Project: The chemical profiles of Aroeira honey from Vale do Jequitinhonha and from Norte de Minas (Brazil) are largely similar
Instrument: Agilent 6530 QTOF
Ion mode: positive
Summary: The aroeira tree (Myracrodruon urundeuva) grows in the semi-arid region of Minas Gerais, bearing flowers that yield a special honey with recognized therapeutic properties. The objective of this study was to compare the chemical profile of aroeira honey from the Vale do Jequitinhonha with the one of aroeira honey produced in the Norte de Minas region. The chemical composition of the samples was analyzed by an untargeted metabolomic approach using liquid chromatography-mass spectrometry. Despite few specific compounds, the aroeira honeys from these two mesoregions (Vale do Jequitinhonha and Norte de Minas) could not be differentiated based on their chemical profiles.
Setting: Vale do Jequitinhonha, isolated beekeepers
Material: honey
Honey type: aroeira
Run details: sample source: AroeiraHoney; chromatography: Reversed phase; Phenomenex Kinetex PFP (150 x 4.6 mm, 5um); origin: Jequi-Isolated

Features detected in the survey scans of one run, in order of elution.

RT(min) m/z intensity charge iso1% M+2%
2.39 252.139 1.9e3 - - -
2.39 428.178 1.8e3 - - -
2.39 332.967 1.8e3 - - -
2.39 458.186 1.8e3 - - -
2.39 427.190 1.7e3 - - -
2.39 314.135 1.5e3 - - -
2.39 440.174 1.4e3 - - -
2.39 161.062 1.2e3 - - -
2.39 350.144 1.2e3 - - -
2.39 488.196 1.1e3 - - -
2.39 114.999 1.1e3 - - -
2.39 398.162 9.5e2 - - -
2.40 307.060 3.6e3 - - -
2.40 379.065 2.8e3 - - -
2.40 229.030 2.5e3 - - -
2.40 202.071 2.5e3 - - -
2.40 259.039 2.4e3 - - -
2.40 449.002 2.4e3 - - -
2.40 405.051 2.2e3 - - -
2.40 140.986 2.2e3 - - -
2.40 169.008 2.0e3 - - -
2.40 201.045 1.8e3 - - -
2.40 316.103 1.2e3 - - -
2.40 387.039 1.1e3 - - -
2.40 154.088 1.0e3 - - -
2.40 470.184 9.5e2 - - -
2.41 290.078 2.9e3 - - -
2.41 198.969 2.6e3 - - -
2.41 268.102 2.4e3 - - -
2.41 414.161 2.2e3 - - -
2.41 265.090 2.0e3 - - -
2.41 395.116 1.9e3 - - -
2.41 462.171 1.9e3 - - -
2.41 396.150 1.7e3 - - -
2.41 172.060 1.7e3 - - -
2.41 349.069 1.3e3 - - -
2.41 277.050 1.3e3 - - -
2.41 261.110 9.0e2 - - -
2.42 260.112 3.6e3 - - -
2.42 264.076 2.9e3 - - -
2.42 114.056 2.3e3 - - -
2.42 263.068 2.1e3 - - -
2.42 433.016 1.9e3 - - -
2.42 353.596 1.9e3 - - -
2.42 526.162 1.9e3 - - -
2.42 283.065 1.7e3 - - -
2.42 611.053 1.5e3 - - -
2.42 619.117 1.4e3 - - -
2.42 185.028 1.4e3 - - -
2.42 426.157 1.3e3 - - -
2.42 384.122 1.3e3 - - -
2.42 118.051 9.5e2 - - -
2.43 729.155 2.7e3 - - -
2.43 294.118 2.7e3 - - -
2.43 738.149 2.1e3 - - -
2.43 622.169 2.1e3 - - -
2.43 606.693 1.5e3 - - -
2.43 777.238 1.5e3 - - -
2.43 773.107 1.5e3 - - -
2.43 567.101 1.4e3 - - -
2.43 382.133 1.4e3 - - -
2.43 272.123 1.4e3 - - -
2.43 703.193 1.3e3 - - -
2.43 1109.338 1.1e3 - - -
2.43 412.144 1.1e3 - - -
2.43 784.720 9.3e2 - - -
2.43 132.065 2.7e3 - - -
2.43 295.114 2.1e3 - - -
2.43 312.130 1.5e3 - - -
2.43 202.042 1.3e3 - - -
2.44 857.260 2.5e3 2 73 -
2.44 152.023 1.9e3 - - -
2.44 938.786 1.9e3 - - -
2.44 270.064 1.7e3 - - -
2.44 430.155 1.7e3 - - -
2.45 129.054 3.6e3 - - -
2.45 111.019 2.2e3 - - -
2.45 140.023 1.4e3 - - -
2.45 1019.809 1.0e3 - - -
2.46 102.092 3.4e3 - - -
2.46 124.991 2.3e3 - - -
2.46 545.136 1.5e3 - - -
2.46 853.251 1.0e3 - - -
2.46 848.757 9.8e2 - - -
2.46 106.050 9.4e2 - - -
2.47 208.062 3.5e3 - - -
2.47 311.074 3.4e3 - - -
2.47 146.024 3.2e3 - - -
2.47 515.144 2.5e3 2 46 -
2.47 434.619 2.2e3 - - -
2.47 226.079 2.0e3 - - -
2.47 167.030 1.9e3 - - -
2.47 289.000 1.8e3 - - -
2.47 686.701 1.4e3 - - -
2.47 152.040 1.2e3 - - -
2.47 134.045 1.2e3 - - -
2.47 197.044 1.1e3 - - -
2.47 767.732 1.0e3 - - -
2.47 921.291 9.6e2 - - -
2.48 364.086 3.6e3 - - -
2.48 119.049 3.6e3 - - -
2.48 263.061 3.6e3 - - -
2.48 147.076 3.5e3 - - -
2.48 101.024 3.2e3 - - -
2.48 182.997 3.0e3 - - -
2.48 238.072 2.9e3 - - -
2.48 152.986 2.2e3 - - -
2.48 487.174 2.0e3 - - -
2.48 103.039 2.0e3 - - -
2.48 217.049 1.9e3 - - -
2.48 278.086 1.6e3 - - -
2.48 811.272 1.5e3 - - -
2.48 280.051 1.5e3 - - -
2.48 196.061 1.5e3 - - -
2.48 261.099 1.3e3 - - -
2.48 184.059 1.3e3 - - -
2.48 382.141 1.1e3 - - -
2.48 217.071 9.8e2 - - -
2.48 227.053 9.1e2 - - -
2.48 144.066 3.2e3 - - -
2.48 113.071 2.9e3 - - -
2.48 159.076 2.8e3 - - -
2.48 307.012 2.6e3 - - -
2.48 121.065 2.5e3 - - -
2.48 113.024 2.4e3 - - -
2.48 133.063 2.1e3 - - -
2.48 175.039 2.0e3 - - -
2.48 187.060 1.9e3 - - -
2.48 141.055 1.9e3 - - -
2.48 361.086 1.8e3 - - -
2.48 345.104 1.7e3 - - -
2.48 125.061 1.5e3 - - -
2.48 168.067 1.4e3 - - -
2.48 198.097 1.4e3 - - -
2.48 344.087 1.4e3 - - -
2.48 200.090 9.7e2 - - -
2.49 567.191 3.5e3 - - -
2.49 379.104 3.5e3 1 23 -
2.49 195.066 3.5e3 - - -
2.49 901.281 3.3e3 1 46 -
2.49 121.028 3.1e3 - - -
2.49 243.086 2.7e3 - - -
2.49 137.023 2.6e3 - - -
2.49 117.055 2.5e3 - - -
2.49 369.115 2.5e3 - - -
2.49 613.195 2.3e3 - - -
2.49 351.107 2.2e3 - - -
2.49 469.163 1.8e3 - - -
2.49 110.013 1.7e3 - - -
2.49 143.033 1.7e3 - - -
2.49 565.175 1.5e3 - - -
2.49 919.292 1.4e3 - - -
2.49 630.223 1.4e3 - - -
2.49 920.284 1.2e3 - - -
2.50 161.060 3.4e3 - - -
2.50 282.115 3.0e3 - - -
2.50 559.167 2.9e3 - - -
2.50 649.220 2.4e3 1 40 -
2.50 729.244 2.4e3 - - -
2.50 213.081 2.3e3 - - -
2.50 124.049 2.0e3 - - -
2.50 245.113 1.7e3 - - -
2.50 797.230 1.6e3 - - -
2.50 173.045 1.5e3 - - -
2.50 151.076 1.5e3 - - -
2.50 405.141 1.4e3 - - -
2.50 617.170 1.4e3 - - -
2.50 703.205 1.4e3 - - -
2.50 111.009 1.4e3 - - -
2.50 1063.330 1.3e3 1 75 -
2.50 631.213 1.2e3 - - -
2.50 455.119 1.1e3 - - -
2.50 453.093 1.0e3 - - -
2.50 231.017 9.1e2 - - -
2.50 649.131 8.9e2 - - -
2.51 179.071 2.2e3 - - -
2.51 265.111 1.6e3 - - -
2.51 487.168 1.6e3 - - -
2.51 166.058 1.4e3 - - -
2.51 105.071 1.2e3 - - -
2.51 891.297 1.1e3 - - -
2.52 276.107 3.5e3 - - -
2.52 421.133 2.5e3 - - -
2.52 186.077 1.9e3 - - -
2.52 142.049 1.4e3 - - -
2.52 157.050 1.3e3 - - -
2.52 828.295 1.1e3 - - -
2.53 116.107 3.3e3 - - -
2.53 296.135 2.3e3 - - -
2.53 453.170 2.1e3 - - -
2.53 653.189 1.9e3 - - -
2.54 1319.411 2.4e3 1 62 40
2.54 1481.462 1.6e3 1 62 -
2.54 365.055 1.3e3 - - -
2.54 150.029 9.1e2 - - -
2.54 1157.360 3.5e3 1 58 32
2.54 361.079 1.8e3 - - -
2.54 100.076 1.4e3 - - -
2.54 162.113 1.1e3 - - -
2.54 247.038 1.0e3 - - -
2.54 426.158 9.8e2 - - -
2.55 338.156 3.4e3 - - -
2.55 1091.329 1.7e3 1 74 -
2.55 487.175 1.4e3 - - -
2.55 264.144 1.3e3 - - -
2.55 937.770 1.2e3 - - -
2.55 1163.352 1.1e3 - - -
2.55 1343.412 9.2e2 2 107 -
2.55 168.065 9.0e2 - - -
2.55 1415.433 9.0e2 2 106 -
2.56 522.202 3.3e3 - - -
2.56 1172.357 1.7e3 1 55 -
2.56 166.055 1.4e3 - - -
2.56 677.197 1.1e3 - - -
2.56 1172.861 1.0e3 2 91 -
2.57 397.043 3.1e3 - - -
2.57 320.145 2.8e3 - - -
2.57 848.253 2.5e3 2 70 -
2.57 1100.835 2.1e3 - - -
2.57 1027.300 2.0e3 2 73 -
2.57 1010.306 1.9e3 2 88 -
2.57 1015.305 1.7e3 1 48 -
2.57 210.077 1.6e3 - - -
2.57 1018.294 1.6e3 - - -
2.57 758.227 1.3e3 - - -
2.57 1177.355 1.2e3 - - -
2.57 1253.883 1.2e3 2 104 -
2.57 856.241 1.2e3 2 72 -
2.57 330.116 9.8e2 - - -
2.58 337.112 3.6e3 - - -
2.58 1019.313 3.6e3 2 62 -
2.58 606.188 3.2e3 2 42 -
2.58 929.279 2.4e3 2 58 -
2.58 622.167 2.0e3 2 56 -
2.58 1091.834 1.8e3 2 70 -
2.58 577.106 1.8e3 - - -
2.58 302.137 1.7e3 - - -
2.58 228.088 1.6e3 - - -
2.58 286.090 1.5e3 - - -
2.58 937.267 1.4e3 - - -
2.58 254.113 1.3e3 - - -
2.58 444.170 1.3e3 - - -
2.58 1262.388 1.2e3 2 131 -
2.58 1011.819 1.0e3 2 70 -
2.58 245.059 1.0e3 - - -
2.59 460.156 3.3e3 - - -
2.59 853.256 3.3e3 - - -
2.59 767.228 2.5e3 2 65 -
2.59 687.718 2.2e3 2 56 -
2.59 126.055 2.1e3 - - -
2.59 1175.369 2.1e3 - - -
2.59 414.151 2.0e3 - - -
2.59 939.288 1.8e3 - - -
2.59 1181.358 1.6e3 2 100 -
2.59 1108.323 1.4e3 2 81 -
2.59 526.143 1.3e3 - - -
2.59 531.143 1.1e3 - - -
2.59 301.140 3.1e3 - - -
2.59 1100.337 2.6e3 - - -
2.59 849.262 2.1e3 - - -
2.59 184.072 2.1e3 - - -
2.59 106.065 1.9e3 - - -
2.59 1271.893 1.6e3 - - -
2.59 186.078 1.6e3 - - -
2.59 867.242 1.6e3 - - -
2.59 321.050 1.5e3 - - -
2.59 525.653 1.5e3 - - -
2.59 1352.419 1.4e3 - - -
2.59 678.208 1.1e3 - - -
2.59 558.087 1.1e3 - - -
2.59 149.062 9.6e2 - - -
2.59 1433.443 8.9e2 2 125 -
2.60 694.692 1.1e3 - - -
2.61 214.082 1.7e3 - - -
2.61 1281.908 1.7e3 - - -
2.61 1337.420 1.4e3 1 85 -
2.61 739.231 1.2e3 - - -
2.61 1352.921 1.0e3 - - -
2.61 326.126 1.0e3 - - -
2.62 576.252 1.9e3 - - -
2.62 1355.431 1.3e3 1 69 -
2.62 775.219 1.3e3 - - -
2.62 1643.517 9.7e2 1 90 -
2.62 1805.568 8.9e2 - - -
2.63 415.128 1.8e3 - - -
2.63 469.178 1.1e3 - - -
2.64 458.187 2.8e3 1 26 -
2.64 773.105 1.3e3 - - -
2.64 1035.805 1.2e3 - - -
2.64 783.225 9.1e2 2 137 -
2.64 515.148 8.9e2 - - -
2.64 156.077 2.9e3 - - -
2.64 1014.320 2.6e3 - - -
2.64 1288.389 2.2e3 2 114 -
2.64 1353.431 1.3e3 1 86 -
2.64 1532.481 9.9e2 2 97 -
2.64 1176.372 9.8e2 - - -
2.65 1361.427 2.9e3 2 122 -
2.65 1100.843 1.5e3 - - -
2.65 729.159 1.1e3 - - -
2.65 1353.929 9.7e2 2 113 -
2.65 1434.453 9.3e2 - - -
2.66 1182.880 1.9e3 2 97 -
2.66 1369.414 1.7e3 2 119 -
2.66 308.135 1.6e3 - - -
2.66 549.094 1.5e3 - - -
2.66 1279.386 1.3e3 2 105 -
2.66 854.256 9.8e2 - - -
2.67 871.249 3.1e3 1 40 -
2.67 597.187 2.9e3 2 60 -
2.67 1198.358 2.8e3 2 116 -
2.67 946.274 2.8e3 2 90 -
2.67 1271.397 2.8e3 2 94 -
2.67 414.151 2.4e3 - - -
2.67 525.656 2.4e3 - - -
2.67 1442.449 2.1e3 2 100 -
2.67 706.184 1.8e3 - - -
2.67 124.076 1.8e3 - - -
2.67 498.065 1.8e3 - - -
2.67 549.140 1.7e3 - - -
2.67 336.099 1.3e3 - - -
2.67 1523.480 1.2e3 2 117 -
2.67 129.055 1.0e3 - - -
2.68 439.054 3.3e3 - - -
2.68 439.142 3.0e3 - - -
2.68 282.110 3.0e3 - - -
2.68 469.109 1.9e3 - - -
2.68 379.033 1.7e3 - - -
2.68 407.104 1.4e3 - - -
2.68 930.804 1.3e3 - - -
2.68 218.101 1.0e3 - - -
2.68 1225.315 1.0e3 - - -
2.69 234.135 3.5e3 - - -
2.69 298.105 3.0e3 - - -
2.69 356.145 2.9e3 - - -
2.69 532.639 2.8e3 2 66 -
2.69 288.111 2.6e3 - - -
2.69 286.092 1.9e3 - - -
2.69 142.087 1.8e3 - - -
2.69 263.562 1.8e3 - - -
2.69 305.132 1.5e3 - - -
2.69 687.714 1.5e3 2 71 -
2.69 307.102 1.5e3 - - -
2.69 398.158 1.4e3 - - -
2.69 305.081 1.3e3 - - -
2.69 280.093 1.3e3 - - -
2.69 112.078 1.3e3 - - -
2.69 694.190 1.3e3 - - -
2.69 451.148 1.3e3 - - -
2.69 558.086 1.2e3 - - -
2.69 1193.369 1.2e3 1 82 -
2.69 741.157 1.2e3 - - -
2.69 428.117 1.2e3 - - -
2.69 114.092 1.1e3 - - -
2.69 306.121 1.1e3 - - -
2.69 721.151 1.1e3 - - -
2.69 469.065 1.1e3 - - -
2.69 378.175 1.0e3 - - -
2.69 170.080 9.5e2 - - -
2.69 382.140 9.0e2 - - -
2.70 1047.291 3.0e3 1 50 -
2.70 1063.264 2.8e3 1 51 -
2.70 397.043 2.6e3 - - -
2.70 264.076 2.5e3 - - -
2.70 286.129 2.4e3 - - -
2.70 545.133 2.3e3 - - -
2.70 345.105 1.9e3 - - -
2.70 188.091 1.8e3 - - -
2.70 380.124 1.8e3 - - -
2.70 394.170 1.7e3 - - -
2.70 511.124 1.7e3 - - -
2.70 367.168 1.6e3 - - -
2.70 396.142 1.5e3 - - -
2.70 264.143 1.5e3 - - -
2.70 408.109 1.4e3 - - -
2.70 114.998 1.4e3 - - -
2.70 142.085 1.4e3 - - -
2.70 396.184 1.3e3 - - -
2.70 125.021 1.3e3 - - -
2.70 265.052 1.3e3 - - -
2.70 761.227 1.3e3 - - -
2.70 287.123 1.3e3 - - -
2.70 370.159 1.2e3 - - -
2.70 351.065 1.1e3 - - -
2.70 615.172 1.1e3 - - -
2.70 531.081 1.0e3 - - -
2.70 275.994 1.0e3 - - -
2.70 280.051 1.0e3 - - -
2.70 307.060 2.4e3 - - -
2.70 229.030 2.2e3 - - -
2.70 144.102 2.2e3 - - -
2.70 289.052 1.8e3 - - -
2.70 453.115 1.7e3 - - -
2.70 526.149 1.6e3 - - -
2.70 622.165 1.4e3 - - -
2.70 345.100 1.3e3 - - -
2.70 271.043 1.2e3 - - -
2.70 445.124 1.1e3 - - -
2.70 200.091 1.1e3 - - -
2.70 174.043 1.1e3 - - -
